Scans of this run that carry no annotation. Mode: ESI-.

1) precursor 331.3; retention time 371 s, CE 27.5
{"mz_array": [313.3, 314.2, 331.3], "intensity_array": [100, 25, 4]}

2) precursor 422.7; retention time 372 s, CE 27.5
{"mz_array": [391.3, 405.2, 379.2, 403.5, 377.5, 366.1, 365.2, 395.6, 394.2, 380.3, 211.1, 347.4, 305.3, 345.1], "intensity_array": [100, 58, 17, 13, 9, 6, 6, 5, 5, 4, 4, 4, 4, 4]}

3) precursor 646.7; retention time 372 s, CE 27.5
{"mz_array": [390.4, 616.7, 627.6, 365.4, 628.6, 617.7, 614.7, 364.4, 391.4, 406.4, 615.9, 263.2, 366.3, 392.4], "intensity_array": [100, 92, 82, 65, 49, 43, 36, 35, 27, 24, 23, 22, 20, 18]}

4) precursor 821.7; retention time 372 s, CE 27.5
{"mz_array": [659.6, 660.5, 731.5, 701.7, 732.6, 702.6], "intensity_array": [100, 31, 4, 4, 2, 1]}

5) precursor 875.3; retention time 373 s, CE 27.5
{"mz_array": [726.7, 727.7, 741.7, 742.6, 752.6, 743.8, 753.6, 712.6, 811.7, 812.7, 713.5, 739.5, 798.7], "intensity_array": [100, 49, 29, 17, 12, 8, 7, 6, 3, 3, 2, 1, 1]}

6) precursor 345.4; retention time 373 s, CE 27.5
{"mz_array": [313.4, 314.3, 331.3], "intensity_array": [100, 15, 3]}

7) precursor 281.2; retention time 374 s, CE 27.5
{"mz_array": [281.3, 263.3, 264.3, 253.4, 262.6, 261.3, 265.0, 153.2, 190.8, 207.1, 248.1, 224.3, 246.5, 197.2], "intensity_array": [100, 96, 33, 10, 8, 7, 6, 5, 4, 3, 3, 3, 3, 2]}

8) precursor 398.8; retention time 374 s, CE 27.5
{"mz_array": [331.4, 280.7, 291.1, 351.5, 369.8, 311.2, 354.8, 366.3, 279.4, 281.5, 367.2, 305.4, 245.0, 368.4], "intensity_array": [100, 27, 17, 15, 12, 12, 12, 12, 12, 11, 11, 11, 10, 9]}

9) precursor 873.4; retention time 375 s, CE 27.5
{"mz_array": [741.7, 726.6, 752.6, 811.6, 597.3, 798.2, 871.5, 712.5, 797.4, 810.8, 807.3, 812.6, 569.2, 792.5], "intensity_array": [100, 55, 6, 3, 3, 2, 2, 2, 2, 2, 2, 2, 2, 1]}

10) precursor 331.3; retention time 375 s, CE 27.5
{"mz_array": [313.3, 314.4, 331.2], "intensity_array": [100, 18, 5]}

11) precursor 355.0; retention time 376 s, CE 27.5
{"mz_array": [311.4, 310.7, 337.8, 322.4, 323.2, 216.3, 333.0, 241.2, 295.0, 179.2, 147.1, 219.3, 292.3, 103.0], "intensity_array": [100, 68, 22, 17, 15, 12, 11, 10, 10, 10, 8, 8, 7, 7]}

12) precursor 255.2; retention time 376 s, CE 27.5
{"mz_array": [255.3, 237.2, 238.4, 210.8, 223.2, 239.3, 192.0, 236.2, 121.0, 191.0, 147.0, 209.2, 183.0], "intensity_array": [100, 17, 10, 3, 3, 3, 3, 2, 2, 1, 1, 1, 1]}

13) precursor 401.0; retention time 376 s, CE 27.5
{"mz_array": [400.9, 294.9, 296.1, 189.0], "intensity_array": [100, 72, 4, 1]}

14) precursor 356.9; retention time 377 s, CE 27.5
{"mz_array": [294.9, 312.7, 312.0, 310.8, 306.2, 337.3, 309.4, 308.6, 339.0, 272.8, 314.6, 168.1], "intensity_array": [100, 79, 26, 11, 4, 2, 2, 2, 2, 2, 1, 1]}

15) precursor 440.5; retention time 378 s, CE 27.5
{"mz_array": [400.9, 378.5, 418.1, 334.9, 333.1, 427.0, 401.8, 438.8, 370.8, 408.1, 396.1, 421.0, 413.0, 365.1], "intensity_array": [100, 17, 7, 4, 3, 3, 2, 2, 2, 1, 1, 1, 1, 1]}

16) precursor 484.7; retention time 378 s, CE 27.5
{"mz_array": [440.9, 400.9, 378.9, 457.6, 387.2, 411.6, 445.8], "intensity_array": [100, 15, 3, 1, 1, 1, 1]}

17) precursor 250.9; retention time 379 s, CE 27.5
{"mz_array": [206.7, 188.9, 205.5, 235.2, 179.1, 197.1, 233.0, 218.1, 189.6, 195.0, 223.1, 137.0], "intensity_array": [100, 30, 8, 4, 3, 3, 2, 2, 1, 1, 1, 1]}

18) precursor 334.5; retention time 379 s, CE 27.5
{"mz_array": [295.0, 295.9, 324.9, 291.0, 312.1], "intensity_array": [100, 1, 1, 1, 1]}

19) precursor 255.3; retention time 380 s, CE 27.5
{"mz_array": [255.2, 237.0, 211.1, 238.9, 208.9, 194.3, 93.0, 193.1, 227.0, 180.0, 210.1, 186.8, 237.9, 235.8], "intensity_array": [100, 44, 27, 9, 6, 5, 5, 5, 4, 3, 3, 2, 2, 2]}

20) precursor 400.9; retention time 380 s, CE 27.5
{"mz_array": [294.9, 401.0, 378.0, 382.8, 295.9, 387.0, 357.1], "intensity_array": [100, 92, 6, 4, 4, 3, 2]}

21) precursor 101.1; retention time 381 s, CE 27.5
{"mz_array": [100.9, 56.9, 73.0], "intensity_array": [100, 15, 1]}

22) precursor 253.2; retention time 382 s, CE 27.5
{"mz_array": [235.0, 253.1, 234.0, 184.1, 209.2, 238.2, 223.0, 211.2, 179.0, 97.9, 236.2, 109.0, 224.9, 119.4], "intensity_array": [100, 67, 28, 22, 21, 21, 13, 8, 7, 7, 7, 6, 6, 5]}

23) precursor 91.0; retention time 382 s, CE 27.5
{"mz_array": [90.9, 71.0, 59.0, 89.0], "intensity_array": [100, 7, 4, 3]}

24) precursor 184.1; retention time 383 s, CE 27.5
{"mz_array": [139.1, 165.0, 89.0, 141.0, 101.0, 97.0, 155.1, 167.1, 137.0, 140.0, 109.1, 154.0, 123.0, 110.9], "intensity_array": [100, 37, 30, 17, 16, 12, 11, 11, 10, 9, 9, 8, 7, 6]}

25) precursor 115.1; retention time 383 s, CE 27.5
{"mz_array": [114.9, 71.0, 59.0], "intensity_array": [100, 4, 1]}

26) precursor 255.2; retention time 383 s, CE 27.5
{"mz_array": [236.9, 254.9, 237.9, 210.9, 236.3, 232.9, 246.8, 157.3, 137.7, 175.3], "intensity_array": [100, 29, 8, 7, 7, 6, 3, 1, 1, 1]}

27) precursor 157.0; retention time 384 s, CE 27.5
{"mz_array": [157.0, 113.0, 139.1, 137.9, 114.0, 128.2, 127.0], "intensity_array": [100, 7, 6, 2, 1, 1, 1]}

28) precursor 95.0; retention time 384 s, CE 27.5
{"mz_array": [94.9], "intensity_array": [100]}

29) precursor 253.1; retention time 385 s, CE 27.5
{"mz_array": [234.9, 253.1, 233.9, 209.1, 236.0, 222.1, 111.0, 225.2, 153.9, 191.3, 223.0, 126.9, 166.1, 153.2], "intensity_array": [100, 29, 27, 10, 6, 5, 4, 4, 3, 3, 3, 3, 3, 2]}

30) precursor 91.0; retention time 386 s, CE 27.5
{"mz_array": [90.9, 70.9, 59.0, 89.0], "intensity_array": [100, 7, 6, 1]}

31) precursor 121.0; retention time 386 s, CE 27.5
{"mz_array": [120.9, 77.0, 101.0], "intensity_array": [100, 3, 1]}

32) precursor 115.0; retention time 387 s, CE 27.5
{"mz_array": [115.0, 70.8, 58.9], "intensity_array": [100, 2, 1]}

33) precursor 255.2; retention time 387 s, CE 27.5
{"mz_array": [236.9, 255.0, 235.8, 246.8, 211.0, 238.0, 225.9, 127.0, 113.0, 227.1], "intensity_array": [100, 31, 11, 5, 5, 5, 2, 1, 1, 1]}

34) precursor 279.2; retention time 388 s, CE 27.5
{"mz_array": [234.9, 261.0, 269.1, 259.8, 262.2, 257.0, 270.0, 258.0, 193.2, 236.1, 234.2, 233.3, 266.5, 194.9], "intensity_array": [100, 76, 31, 14, 12, 11, 7, 7, 5, 5, 4, 3, 3, 2]}

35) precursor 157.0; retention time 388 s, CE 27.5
{"mz_array": [157.1, 113.0, 139.0, 112.3, 94.9, 111.3, 125.1, 128.1, 129.0], "intensity_array": [100, 9, 6, 2, 2, 1, 1, 1, 1]}

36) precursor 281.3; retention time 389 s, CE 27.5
{"mz_array": [263.1, 236.7, 272.1, 262.0, 281.2, 271.1, 259.4, 267.8, 264.0, 273.0, 249.0, 239.0, 108.9, 224.2], "intensity_array": [100, 76, 50, 37, 37, 22, 21, 13, 10, 9, 8, 7, 6, 6]}

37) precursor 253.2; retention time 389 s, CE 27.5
{"mz_array": [234.9, 253.2, 233.7, 245.1, 236.1, 209.2, 210.3, 231.2, 180.9, 230.5, 216.7, 243.3, 217.3, 238.2], "intensity_array": [100, 17, 7, 6, 5, 3, 2, 2, 2, 2, 2, 2, 2, 1]}

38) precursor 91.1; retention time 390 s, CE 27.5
{"mz_array": [90.9, 71.0, 58.9, 89.0], "intensity_array": [100, 5, 5, 2]}

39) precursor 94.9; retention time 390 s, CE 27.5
{"mz_array": [94.9, 77.1], "intensity_array": [100, 1]}

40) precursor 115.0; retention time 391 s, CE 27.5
{"mz_array": [115.0, 71.1, 97.1], "intensity_array": [100, 2, 1]}

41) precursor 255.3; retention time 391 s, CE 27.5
{"mz_array": [236.9, 255.4, 246.5, 236.0, 245.6, 238.0, 244.9, 247.3, 197.1, 233.9, 209.1], "intensity_array": [100, 7, 6, 6, 5, 4, 3, 2, 1, 1, 1]}

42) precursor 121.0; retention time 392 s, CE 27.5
{"mz_array": [121.0, 76.9], "intensity_array": [100, 5]}

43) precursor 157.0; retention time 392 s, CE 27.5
{"mz_array": [157.1, 139.0, 112.1, 113.1, 111.2, 94.8, 114.9, 138.1, 99.1, 113.9], "intensity_array": [100, 7, 3, 3, 2, 1, 1, 1, 1, 1]}

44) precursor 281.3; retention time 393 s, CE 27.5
{"mz_array": [263.1, 272.7, 271.7, 236.9, 273.3, 262.0, 219.3, 264.2, 255.3, 281.4, 249.9, 236.0, 235.0, 238.2], "intensity_array": [100, 75, 67, 42, 30, 28, 22, 16, 16, 12, 11, 11, 6, 5]}

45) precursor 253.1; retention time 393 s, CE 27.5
{"mz_array": [234.9, 253.1, 233.9, 235.8, 243.9, 209.1, 244.5, 216.0, 191.2, 180.3, 120.8, 99.1, 196.0, 207.2], "intensity_array": [100, 24, 20, 11, 5, 4, 4, 3, 3, 2, 2, 2, 2, 1]}

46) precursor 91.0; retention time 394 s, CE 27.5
{"mz_array": [91.0, 71.0, 59.0, 89.1], "intensity_array": [100, 9, 5, 2]}

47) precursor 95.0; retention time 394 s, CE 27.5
{"mz_array": [94.9, 93.9], "intensity_array": [100, 7]}

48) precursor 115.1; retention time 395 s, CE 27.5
{"mz_array": [114.9, 97.1, 71.0, 59.1], "intensity_array": [100, 3, 1, 1]}

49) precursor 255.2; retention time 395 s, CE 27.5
{"mz_array": [237.0, 255.0, 236.3, 211.0, 245.7, 237.8, 235.0, 247.1, 212.2, 169.0, 246.4, 97.2, 173.1, 225.8], "intensity_array": [100, 50, 15, 7, 7, 3, 2, 2, 2, 2, 2, 2, 1, 1]}

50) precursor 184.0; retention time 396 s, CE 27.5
{"mz_array": [165.0, 139.0, 88.9, 155.0, 140.4, 100.9, 167.0, 121.0, 156.2, 141.2, 73.3, 81.1, 132.7, 93.1], "intensity_array": [100, 98, 44, 27, 21, 18, 18, 14, 12, 9, 9, 8, 7, 7]}

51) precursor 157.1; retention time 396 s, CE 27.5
{"mz_array": [157.0, 138.9, 112.9, 110.9, 128.1, 97.0], "intensity_array": [100, 13, 10, 2, 1, 1]}

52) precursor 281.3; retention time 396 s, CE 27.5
{"mz_array": [281.0, 263.0, 271.6, 272.8, 263.9, 237.1, 260.1, 237.9, 169.1, 235.5, 145.0, 262.1, 195.3, 225.0], "intensity_array": [100, 98, 97, 51, 48, 47, 29, 24, 20, 16, 12, 11, 10, 10]}

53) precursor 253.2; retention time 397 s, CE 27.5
{"mz_array": [235.0, 253.0, 234.3, 244.1, 209.2, 191.1, 236.3, 181.2, 165.9, 158.8, 206.9, 89.0, 155.2, 232.7], "intensity_array": [100, 39, 20, 7, 7, 6, 6, 4, 2, 2, 2, 2, 2, 2]}

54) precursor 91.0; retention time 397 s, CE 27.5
{"mz_array": [90.9, 70.9, 58.9, 88.9], "intensity_array": [100, 6, 5, 4]}

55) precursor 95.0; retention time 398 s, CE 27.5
{"mz_array": [94.9], "intensity_array": [100]}

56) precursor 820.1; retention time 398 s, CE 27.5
{"mz_array": [797.1, 747.6, 788.2, 779.4, 801.5, 678.8], "intensity_array": [100, 65, 47, 46, 17, 9]}

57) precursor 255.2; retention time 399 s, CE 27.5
{"mz_array": [236.9, 255.1, 245.5, 211.1, 241.9, 209.3, 198.9, 237.9, 183.1, 236.0, 197.3, 192.2, 212.0, 247.4], "intensity_array": [100, 32, 21, 9, 8, 7, 4, 4, 3, 3, 3, 3, 3, 3]}

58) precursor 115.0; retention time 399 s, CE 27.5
{"mz_array": [114.9, 96.9, 70.9, 59.0], "intensity_array": [100, 1, 1, 1]}

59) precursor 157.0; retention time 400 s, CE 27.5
{"mz_array": [157.2, 113.0, 139.1, 59.0, 114.1, 138.1, 86.9, 101.0, 137.0, 127.0], "intensity_array": [100, 9, 4, 1, 1, 1, 1, 1, 1, 1]}

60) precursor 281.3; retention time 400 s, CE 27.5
{"mz_array": [263.2, 236.9, 272.5, 258.6, 262.3, 271.4, 281.1, 211.4, 225.1, 251.1, 225.9, 223.8, 264.1, 259.9], "intensity_array": [100, 98, 68, 51, 48, 32, 26, 17, 14, 14, 13, 13, 10, 8]}

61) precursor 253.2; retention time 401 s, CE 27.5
{"mz_array": [235.0, 253.1, 234.1, 208.9, 191.2, 197.0, 231.3, 244.9, 151.1, 236.0, 209.9, 183.3], "intensity_array": [100, 29, 18, 14, 5, 5, 2, 2, 1, 1, 1, 1]}

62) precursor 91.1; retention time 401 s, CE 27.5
{"mz_array": [90.9, 71.0, 59.0, 89.0], "intensity_array": [100, 8, 7, 4]}

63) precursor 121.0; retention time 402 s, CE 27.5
{"mz_array": [120.9, 77.0, 93.0], "intensity_array": [100, 4, 1]}

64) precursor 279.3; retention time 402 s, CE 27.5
{"mz_array": [261.0, 235.1, 269.9, 262.1, 267.1, 192.2, 260.0, 255.1, 178.0, 190.3, 279.0, 252.9, 243.0, 270.9], "intensity_array": [100, 54, 48, 45, 19, 16, 14, 12, 11, 9, 8, 7, 7, 6]}

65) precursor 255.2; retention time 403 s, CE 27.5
{"mz_array": [236.9, 255.1, 236.1, 246.0, 211.1, 245.0, 238.1, 246.7, 233.9, 232.9, 98.9, 228.7, 156.9, 193.2], "intensity_array": [100, 59, 33, 22, 8, 7, 7, 5, 4, 3, 2, 2, 2, 2]}

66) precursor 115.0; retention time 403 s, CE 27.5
{"mz_array": [115.0, 70.8, 96.9], "intensity_array": [100, 2, 2]}

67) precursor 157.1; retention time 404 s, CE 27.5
{"mz_array": [157.0, 138.9, 113.2, 112.4, 99.1, 110.9, 71.0, 127.0, 97.9, 129.1], "intensity_array": [100, 7, 5, 3, 1, 1, 1, 1, 1, 1]}

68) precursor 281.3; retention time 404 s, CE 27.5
{"mz_array": [263.0, 237.0, 271.2, 241.7, 273.1, 263.8, 262.2, 224.9, 265.0, 259.1, 281.2, 236.3, 255.0, 260.6], "intensity_array": [100, 84, 69, 38, 35, 34, 33, 33, 32, 24, 24, 17, 14, 13]}

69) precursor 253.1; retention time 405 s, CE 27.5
{"mz_array": [235.0, 234.0, 253.0, 208.9, 236.0, 242.8, 240.9, 244.5, 240.1, 231.0, 191.1, 236.9, 221.1, 152.0], "intensity_array": [100, 21, 16, 11, 7, 6, 5, 5, 4, 4, 3, 3, 3, 2]}

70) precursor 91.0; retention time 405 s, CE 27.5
{"mz_array": [91.0, 71.1, 89.0, 59.0], "intensity_array": [100, 7, 4, 4]}

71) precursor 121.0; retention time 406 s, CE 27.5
{"mz_array": [120.9, 76.9, 78.0], "intensity_array": [100, 3, 2]}

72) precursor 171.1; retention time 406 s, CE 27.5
{"mz_array": [171.1, 127.1, 153.1, 109.3, 151.8, 128.1, 153.9, 142.8, 59.0, 125.1, 126.0, 95.0, 133.9, 115.3], "intensity_array": [100, 33, 17, 4, 4, 4, 3, 3, 3, 3, 2, 2, 2, 2]}

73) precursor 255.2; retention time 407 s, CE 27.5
{"mz_array": [236.8, 255.2, 237.8, 246.0, 235.8, 246.9, 245.0, 238.4, 223.8, 211.0, 231.9, 84.8, 233.8, 228.0], "intensity_array": [100, 59, 22, 17, 15, 14, 8, 7, 5, 5, 3, 3, 3, 3]}

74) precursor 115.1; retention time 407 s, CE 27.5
{"mz_array": [115.0, 97.0, 71.1], "intensity_array": [100, 3, 1]}

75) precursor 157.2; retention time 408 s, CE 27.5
{"mz_array": [157.0, 113.0, 139.2, 138.4, 95.0, 98.9, 128.9, 102.0, 112.1], "intensity_array": [100, 7, 6, 3, 2, 1, 1, 1, 1]}

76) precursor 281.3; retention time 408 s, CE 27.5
{"mz_array": [236.8, 272.1, 263.1, 281.5, 258.7, 262.4, 259.4, 271.1, 273.0, 252.3, 253.5, 237.7, 158.3, 224.9], "intensity_array": [100, 78, 66, 45, 39, 31, 24, 22, 21, 15, 8, 7, 5, 5]}

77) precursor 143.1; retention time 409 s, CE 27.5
{"mz_array": [143.1, 98.9, 124.9, 123.9, 113.8, 114.9, 98.0, 99.9, 86.0, 101.0], "intensity_array": [100, 4, 3, 1, 1, 1, 1, 1, 1, 1]}

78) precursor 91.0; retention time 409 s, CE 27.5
{"mz_array": [91.0, 70.9, 58.9, 89.0, 61.0], "intensity_array": [100, 8, 5, 3, 1]}

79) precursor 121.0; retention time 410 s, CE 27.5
{"mz_array": [120.9, 77.0], "intensity_array": [100, 5]}

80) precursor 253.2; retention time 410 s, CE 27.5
{"mz_array": [234.9, 234.0, 243.2, 236.1, 230.9, 244.1, 253.5, 245.0, 208.9, 179.2, 232.0, 180.2, 221.8, 213.1], "intensity_array": [100, 45, 19, 16, 16, 13, 13, 9, 8, 7, 5, 5, 5, 5]}

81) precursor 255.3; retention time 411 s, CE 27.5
{"mz_array": [237.0, 255.1, 246.1, 247.0, 236.0, 245.0, 136.9, 211.3, 227.2, 237.8, 192.0, 233.9, 188.1, 111.1], "intensity_array": [100, 35, 23, 19, 17, 15, 6, 6, 5, 5, 4, 2, 2, 2]}

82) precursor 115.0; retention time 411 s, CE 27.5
{"mz_array": [115.0, 71.0, 97.1], "intensity_array": [100, 2, 1]}

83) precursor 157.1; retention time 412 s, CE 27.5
{"mz_array": [157.0, 112.9, 138.8, 101.0, 148.8, 111.1, 128.0, 129.0, 97.1], "intensity_array": [100, 8, 5, 4, 2, 1, 1, 1, 1]}

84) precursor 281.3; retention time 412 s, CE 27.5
{"mz_array": [263.1, 271.8, 272.8, 258.9, 281.0, 264.3, 259.8, 262.0, 152.6, 278.9, 237.1, 236.3, 252.7, 231.1], "intensity_array": [100, 86, 55, 44, 41, 30, 23, 20, 20, 17, 17, 16, 12, 10]}

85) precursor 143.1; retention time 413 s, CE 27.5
{"mz_array": [143.1, 99.1, 125.0, 97.1, 87.1, 114.1, 86.1], "intensity_array": [100, 6, 4, 1, 1, 1, 1]}

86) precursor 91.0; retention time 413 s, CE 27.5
{"mz_array": [90.8, 71.0, 59.0, 88.9], "intensity_array": [100, 6, 5, 2]}

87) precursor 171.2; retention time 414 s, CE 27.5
{"mz_array": [171.0, 127.1, 153.0, 126.4, 151.9, 125.0, 163.0, 153.9, 159.1, 111.4, 142.1, 74.8, 138.2, 76.9], "intensity_array": [100, 38, 18, 10, 8, 7, 7, 4, 4, 2, 2, 2, 2, 1]}

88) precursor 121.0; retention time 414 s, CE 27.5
{"mz_array": [121.0, 76.9, 93.0], "intensity_array": [100, 6, 1]}

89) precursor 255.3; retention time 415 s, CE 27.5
{"mz_array": [237.0, 255.2, 235.9, 246.1, 238.3, 247.0, 211.2, 233.0, 110.4, 245.3, 232.3, 184.9, 210.2, 234.0], "intensity_array": [100, 92, 57, 43, 31, 28, 17, 12, 7, 7, 6, 6, 4, 4]}

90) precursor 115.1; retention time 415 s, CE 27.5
{"mz_array": [114.9, 97.0, 71.0], "intensity_array": [100, 2, 1]}

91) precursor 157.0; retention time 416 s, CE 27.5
{"mz_array": [157.1, 113.0, 139.1, 95.1, 136.0, 111.2, 99.0, 101.0, 116.9], "intensity_array": [100, 9, 5, 2, 1, 1, 1, 1, 1]}

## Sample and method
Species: Rattus norvegicus
Instrument: Thermo Q Exactive Orbitrap
Study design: Study of cerebral metabolite pools in rat brain after acute cocaine injection and after withdrawal following repeated cocaine, compared with controls.
Run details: method: negative mode, reversed phase C18-PFP; material: brain tissue; chromatography: Reversed phase; ACE Excel 2 C18-PFP (100 x 2.1mm, 2um)
Project: Cocaine administration and withdrawal
